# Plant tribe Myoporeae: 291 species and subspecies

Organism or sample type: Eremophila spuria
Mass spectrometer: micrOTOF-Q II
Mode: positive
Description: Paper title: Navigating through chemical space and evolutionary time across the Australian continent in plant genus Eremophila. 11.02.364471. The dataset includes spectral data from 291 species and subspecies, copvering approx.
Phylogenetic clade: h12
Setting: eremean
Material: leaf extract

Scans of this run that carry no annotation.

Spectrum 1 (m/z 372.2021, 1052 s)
Product m/z = 109.103 185.094 211.110 213.090 214.094 239.107 252.117 253.124 295.168 296.173
I = 3 7 2 100 15 5 2 2 72 13

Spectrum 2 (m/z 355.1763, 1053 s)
Product m/z = 67.054 109.103 185.097 213.091 214.095 239.107 252.112 253.119 267.172 277.155 295.168 296.172 297.174
I = 3 4 4 100 14 10 4 4 3 3 63 12 3

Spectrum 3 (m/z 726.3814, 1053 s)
Product m/z = 213.090 214.093 295.169 296.173 355.190 356.191 372.216 373.218
I = 43 7 100 18 11 3 11 4

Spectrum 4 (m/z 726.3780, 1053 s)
Product m/z = 213.092 214.096 295.168 296.172 297.176 355.189 356.184 372.219 373.224
I = 34 6 100 18 2 10 3 9 3

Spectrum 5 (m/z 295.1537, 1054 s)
Product m/z = 67.056 81.070 109.101 142.074 157.099 167.085 170.074 171.078 183.080 183.116 185.095 193.093 195.079 196.089 198.069 199.075 207.116 211.113 213.090 214.093 223.102 224.085 225.123 239.104 240.111 252.113 253.121 267.175
I = 5 6 5 4 5 9 2 5 4 3 21 2 5 3 5 3 3 6 100 15 2 2 4 10 3 2 6 4

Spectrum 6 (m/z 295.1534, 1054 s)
Product m/z = 67.053 69.069 81.069 109.103 129.069 142.081 143.082 157.100 167.086 169.101 170.066 171.084 183.104 184.082 185.096 186.066 186.099 195.083 196.086 197.091 198.069 199.075 207.117 209.092 210.099 211.109 213.091 214.095 223.118 224.082 224.113 225.123 239.104 252.113 253.120 267.172
I = 14 3 5 8 5 4 3 8 11 3 3 5 3 3 29 2 5 5 3 3 6 7 2 3 3 8 100 17 2 2 2 10 8 5 4 3

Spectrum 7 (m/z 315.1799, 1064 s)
Product m/z = 67.051 69.073 81.072 95.092 105.069 109.100 110.105 137.061 173.098 174.067 175.075 177.094 181.111 185.105 189.094 207.100 208.102 213.127 213.169 223.174 227.111 229.094 229.123 245.112 246.111
I = 22 7 8 6 6 100 13 13 7 6 8 6 5 6 6 15 8 10 7 7 8 6 9 9 6

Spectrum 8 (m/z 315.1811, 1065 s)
Product m/z = 67.053 81.067 83.088 91.059 107.081 109.100 110.103 123.109 137.061 147.080 158.086 161.097 173.126 185.095 187.075 189.086 207.099 213.091 217.088 227.072 229.121 231.095 245.119
I = 19 13 6 6 7 100 8 5 8 7 6 6 7 6 7 13 16 5 8 5 7 9 7

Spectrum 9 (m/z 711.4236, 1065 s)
Product m/z = 123.116 127.110 143.106 147.082 159.070 175.077 187.071 189.090 214.135 227.138 257.192 259.301 283.205 297.179 299.192 301.216 313.179 315.193 316.195 316.249 317.198 331.197 357.175 357.219 359.223 365.737 375.218 416.313 615.350
I = 8 26 6 6 7 22 5 7 8 7 10 7 27 27 18 15 6 100 27 10 8 6 5 6 7 5 28 6 6

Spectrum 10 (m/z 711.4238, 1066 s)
Product m/z = 107.100 127.111 159.080 161.100 175.082 189.090 201.123 205.101 227.156 243.134 257.225 259.132 260.147 283.203 284.205 297.177 299.192 301.214 303.161 315.195 316.200 317.215 319.198 319.240 333.193 358.194 359.225 375.215
I = 6 12 15 9 18 6 6 6 16 7 6 11 8 13 6 15 19 18 8 100 22 7 6 8 9 6 17 38

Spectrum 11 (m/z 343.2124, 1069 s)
Product m/z = 69.070 81.070 83.088 95.084 105.071 109.100 121.062 123.117 131.092 143.085 144.068 145.063 147.079 159.081 160.081 161.094 171.082 172.083 173.096 174.097 175.119 185.096 186.096 187.109 187.143 199.110 200.113 201.129 212.121 213.126 215.147 216.138 227.142 228.142 241.156 283.209
I = 47 13 13 17 7 14 9 10 8 8 12 10 10 100 18 15 59 17 73 10 9 40 10 16 11 34 6 25 7 26 8 7 31 10 10 13

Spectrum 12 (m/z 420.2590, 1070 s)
Product m/z = 69.070 81.069 83.083 95.088 109.099 111.117 123.117 124.115 137.133 145.108 147.078 159.080 160.080 161.095 161.126 171.079 172.082 173.097 174.097 175.110 185.097 186.098 187.109 199.113 201.125 213.126 215.144 216.142 227.141 228.143 241.166 255.174 283.204 284.212 373.381
I = 18 14 5 4 24 6 25 7 4 5 11 100 20 17 5 34 7 55 5 14 25 6 27 22 22 31 12 4 52 5 10 6 56 10 4

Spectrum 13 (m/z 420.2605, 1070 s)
Product m/z = 69.068 81.068 83.084 95.082 109.101 111.115 121.064 123.117 124.122 125.135 137.134 147.080 159.081 160.083 161.095 171.081 172.087 173.096 174.099 175.110 185.097 186.100 187.109 188.113 199.112 201.128 202.137 213.127 214.132 215.145 227.142 228.147 241.165 283.206 284.207 343.240
I = 14 9 5 7 21 5 5 20 5 5 5 10 100 22 12 27 4 63 15 18 34 4 12 3 15 15 4 28 6 7 36 8 9 62 25 3

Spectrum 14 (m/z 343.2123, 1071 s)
Product m/z = 67.053 69.069 81.069 83.086 95.084 109.099 110.107 121.063 123.115 131.085 135.076 137.133 141.068 145.099 147.080 158.073 159.080 160.083 161.097 171.080 172.087 173.095 174.100 175.113 185.096 187.114 199.111 200.113 201.126 202.135 213.126 214.133 227.144 228.149 241.154 283.206
I = 3 33 11 8 8 21 4 8 11 6 4 4 3 4 15 5 100 15 10 52 7 76 11 9 34 10 26 4 21 4 20 4 23 5 8 11

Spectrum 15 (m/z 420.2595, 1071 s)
Product m/z = 69.068 81.070 83.087 95.086 109.100 121.064 123.118 125.129 137.133 147.083 159.080 160.083 161.098 171.080 172.081 173.096 174.100 175.113 185.095 186.098 187.114 199.111 200.112 201.128 213.129 214.127 215.138 227.144 228.150 241.159 242.169 255.178 283.205 284.210 285.204 301.212
I = 23 3 9 7 25 3 21 4 11 14 100 11 8 32 7 50 7 9 34 11 12 23 3 19 15 7 5 36 11 12 4 4 70 10 5 4

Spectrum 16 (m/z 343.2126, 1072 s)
Product m/z = 67.053 69.070 81.069 83.085 95.086 109.102 121.067 123.117 131.086 135.078 145.064 145.102 147.080 158.072 159.080 160.085 161.097 171.080 172.084 173.096 174.100 175.113 185.097 186.100 187.112 199.112 200.114 201.127 202.131 213.128 214.133 227.142 228.144 241.158 283.207 284.210
I = 8 31 14 5 6 18 8 13 5 3 4 4 10 4 100 9 9 53 10 60 9 5 29 4 11 22 4 15 3 20 3 21 6 5 11 3

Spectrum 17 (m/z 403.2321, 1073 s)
Product m/z = 67.052 69.068 81.070 82.074 95.084 109.099 121.063 123.118 135.111 137.131 145.069 147.082 159.081 160.080 161.099 171.081 172.081 173.098 174.097 175.112 175.146 185.095 185.132 186.096 187.110 188.113 199.110 201.129 213.129 215.147 227.142 228.140 241.159 283.204 284.213 364.672
I = 11 19 9 5 12 17 9 21 7 6 6 6 100 9 11 61 10 56 17 17 7 38 10 6 13 8 19 17 18 10 27 8 11 50 13 7

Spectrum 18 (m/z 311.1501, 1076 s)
Product m/z = 83.086 177.062 191.068 201.058 202.062 209.092 214.067 225.155 227.068 228.078 229.084 230.091 241.097 242.110 243.101 253.081 255.099 268.107 269.132
I = 40 16 18 60 31 18 28 16 84 73 98 19 37 37 21 22 15 100 28

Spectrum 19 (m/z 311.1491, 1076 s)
Product m/z = 69.077 81.070 83.085 95.079 117.080 128.060 169.066 185.097 187.034 201.054 214.060 215.073 220.058 227.064 228.078 228.123 229.085 230.087 241.092 242.094 253.082 254.090 255.099 268.113 269.115
I = 12 14 61 11 12 12 14 11 14 63 26 15 11 88 100 21 54 26 57 36 24 15 15 64 34

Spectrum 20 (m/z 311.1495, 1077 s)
Product m/z = 69.067 83.085 95.086 109.102 133.112 161.097 184.119 189.858 191.106 199.105 201.054 201.090 201.123 203.077 211.078 213.058 214.063 227.068 228.079 229.084 241.082 242.099 256.146 266.169 268.110 269.113
I = 36 40 20 21 23 13 14 14 16 21 32 34 16 16 24 19 15 74 92 100 57 17 13 14 65 28

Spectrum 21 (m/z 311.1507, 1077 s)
Product m/z = 69.068 83.085 155.063 184.140 185.097 191.066 201.056 201.111 214.070 227.075 228.079 229.085 230.092 230.139 231.119 240.074 241.090 242.090 242.144 253.096 255.102 267.084 268.105 269.106
I = 27 54 13 11 12 12 44 20 27 63 100 83 19 16 13 13 39 22 15 21 16 12 67 35

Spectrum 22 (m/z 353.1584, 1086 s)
Product m/z = 205.221 209.122 223.070 237.093 237.238 238.087 243.156 250.101 251.107 263.104 278.128 279.137 293.154 294.156
I = 4 4 3 10 4 5 4 18 11 6 6 4 100 23

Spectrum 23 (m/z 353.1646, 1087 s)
Product m/z = 171.084 213.086 223.109 236.093 237.092 247.151 250.094 251.113 263.107 278.137 293.153 294.153 295.167
I = 4 5 5 5 20 6 13 7 4 7 100 21 4

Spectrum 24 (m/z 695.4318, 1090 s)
Product m/z = 111.087 123.121 127.111 159.084 171.081 185.093 213.128 215.137 216.174 229.179 243.148 255.170 257.193 281.191 282.195 283.205 283.249 299.202 300.201 301.212 302.223 317.225 318.210 359.219 359.270 360.207 370.781
I = 8 6 18 20 6 5 10 6 6 6 11 6 10 18 7 8 6 100 29 15 7 10 6 31 11 8 7

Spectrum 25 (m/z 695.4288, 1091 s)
Product m/z = 71.045 123.119 125.132 127.112 141.130 147.113 159.082 171.079 173.095 175.107 213.128 214.142 215.138 225.130 239.151 243.143 244.137 257.197 271.202 272.227 281.186 283.201 284.222 299.204 300.207 301.217 315.199 317.210 319.225 359.222 360.228
I = 5 7 5 23 6 5 27 6 6 7 10 5 9 6 6 9 5 6 5 5 22 29 10 100 33 29 5 4 6 26 13

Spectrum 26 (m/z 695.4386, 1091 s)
Product m/z = 113.101 123.118 127.111 141.128 147.081 159.080 171.080 173.093 213.127 225.116 243.139 255.174 257.190 257.274 258.188 269.212 271.207 281.190 283.203 299.200 300.208 301.229 302.219 313.181 315.211 317.207 341.212 359.225 360.218 360.273 361.298
I = 3 7 14 4 3 26 6 8 4 5 10 5 4 4 3 3 4 19 14 100 17 7 3 3 3 8 4 24 10 4 3

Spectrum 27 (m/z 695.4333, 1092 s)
Product m/z = 95.104 97.096 111.118 123.121 127.111 141.123 159.080 161.103 171.079 173.096 176.117 185.091 187.114 213.131 215.139 225.127 243.139 243.200 255.171 255.209 257.185 271.210 281.190 282.188 283.210 299.200 300.208 301.214 302.201 317.211 319.218 341.201 359.221 360.218 509.250 581.432
I = 3 3 3 2 20 4 22 2 4 6 4 3 2 7 3 5 9 3 4 2 4 5 13 3 13 100 20 11 3 6 2 4 28 3 2 2

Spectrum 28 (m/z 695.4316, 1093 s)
Product m/z = 109.101 123.116 127.111 128.120 137.133 141.125 147.080 159.080 160.084 161.092 171.076 173.095 199.125 201.124 213.124 215.147 225.131 227.139 243.140 255.168 257.188 269.192 271.207 281.189 283.205 287.200 299.201 300.201 300.302 301.214 302.217 317.209 318.223 319.242 359.221 360.223
I = 3 7 17 3 3 6 2 23 4 4 5 5 2 2 6 4 5 5 9 2 6 3 3 16 10 2 100 21 3 14 2 5 3 2 26 7

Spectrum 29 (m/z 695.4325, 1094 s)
Product m/z = 123.116 127.114 141.124 148.088 159.080 160.087 171.083 173.096 175.106 187.114 189.088 213.126 225.131 226.135 227.139 243.137 245.198 255.171 257.187 258.187 271.209 273.185 281.191 283.205 283.271 284.212 299.201 300.203 301.214 302.219 314.233 317.211 318.205 341.207 359.224 360.221
I = 4 22 5 3 18 2 6 10 5 3 3 10 8 2 6 9 3 3 7 2 5 3 17 15 3 4 100 27 10 3 2 9 3 2 24 10

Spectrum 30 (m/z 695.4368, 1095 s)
Product m/z = 123.114 127.113 141.120 159.079 171.080 173.095 174.102 175.115 185.094 187.115 189.082 197.099 201.131 213.131 225.125 227.141 243.150 244.140 245.198 255.179 257.190 258.232 269.189 271.211 273.187 281.189 282.194 283.205 284.217 299.201 300.205 301.216 317.215 359.220 359.334 360.236
I = 4 18 3 24 3 10 4 6 4 2 2 3 6 9 12 4 7 3 3 8 6 2 3 6 6 14 4 11 3 100 22 16 5 19 3 5

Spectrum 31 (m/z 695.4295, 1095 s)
Product m/z = 109.097 123.118 127.112 141.126 145.063 159.080 171.082 173.094 187.094 201.128 211.115 213.127 225.128 227.141 243.140 253.165 255.176 257.197 269.179 273.191 281.193 281.248 281.309 282.193 283.202 284.212 299.201 300.203 300.305 301.218 302.222 317.205 319.225 341.203 359.223 360.228
I = 3 4 19 5 3 24 5 15 3 4 3 4 9 8 4 3 6 12 3 4 13 3 3 6 12 3 100 20 3 19 4 8 3 4 17 7

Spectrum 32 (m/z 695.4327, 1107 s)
Product m/z = 109.101 123.115 127.111 135.114 141.128 147.086 148.091 159.079 160.082 171.080 173.101 185.102 187.111 212.119 212.202 213.130 225.127 227.148 245.164 255.182 257.195 258.184 269.205 271.208 273.189 281.192 282.195 283.208 299.201 300.200 301.214 317.214 318.215 341.218 359.228 360.230
I = 3 7 23 4 6 4 3 32 4 7 9 4 4 3 3 6 8 8 4 6 6 4 3 8 5 20 4 18 100 23 17 7 3 5 14 5

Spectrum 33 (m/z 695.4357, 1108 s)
Product m/z = 109.099 123.115 127.113 137.131 141.128 148.087 159.079 160.096 161.096 171.081 173.096 175.112 189.097 213.132 225.126 227.150 243.144 244.135 255.173 257.191 258.192 271.199 273.184 281.188 282.197 283.205 284.204 299.199 300.200 301.216 302.226 303.157 317.212 359.217 360.215 361.282
I = 2 7 17 3 4 3 11 3 3 4 12 4 3 6 7 4 5 3 3 3 2 4 3 14 3 9 3 100 23 13 3 3 4 15 3 3

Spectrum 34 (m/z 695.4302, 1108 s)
Product m/z = 123.116 127.112 141.127 147.084 159.082 161.103 171.079 173.094 175.124 185.095 187.114 189.107 191.101 201.126 211.115 213.127 225.123 227.140 243.153 244.126 255.170 255.216 257.191 271.200 281.191 281.274 282.192 283.212 299.201 299.294 300.203 300.268 301.217 359.221 360.229 365.176
I = 4 20 5 3 23 3 6 9 4 5 5 4 4 3 3 10 6 5 3 3 4 3 6 8 13 3 6 14 100 3 24 5 19 23 6 3

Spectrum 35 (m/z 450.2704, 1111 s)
Product m/z = 69.071 81.069 95.087 109.101 123.115 124.116 151.078 157.064 158.066 165.096 171.081 177.091 189.094 190.097 191.108 199.110 201.089 202.102 203.107 205.122 206.124 211.104 215.111 217.122 225.126 229.122 231.142 239.141 243.139 257.153 258.153 271.166 281.189 282.188 313.216 314.223
I = 16 12 17 25 17 7 14 83 11 7 13 15 41 10 24 8 14 7 48 13 7 19 25 16 12 19 25 7 8 35 13 13 30 7 100 24

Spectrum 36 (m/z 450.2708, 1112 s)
Product m/z = 69.071 81.072 95.094 109.104 123.117 137.132 151.076 157.066 165.096 171.084 177.091 189.092 190.096 191.104 201.087 202.090 203.107 204.104 205.123 211.111 215.106 216.111 217.129 225.131 229.128 231.140 239.143 243.136 257.153 271.163 281.191 282.194 284.191 285.179 313.216 314.224
I = 20 12 13 21 20 13 14 75 9 11 12 43 21 10 12 8 53 9 25 16 38 9 12 16 20 29 10 25 45 11 30 7 7 9 100 25

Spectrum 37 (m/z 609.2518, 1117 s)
Product m/z = 313.339 373.237 487.338 499.378 594.338
I = 66 72 60 59 100

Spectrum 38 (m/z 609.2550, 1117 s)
Product m/z = 189.134 297.193
I = 100 89

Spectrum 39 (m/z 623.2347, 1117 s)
Product m/z = 295.169 301.215 545.228 546.230 555.355 573.208 605.243 606.244 607.236
I = 15 13 22 15 12 13 100 28 16

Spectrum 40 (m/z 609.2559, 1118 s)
Product m/z = 514.284 519.724 591.248 592.246
I = 100 75 94 100
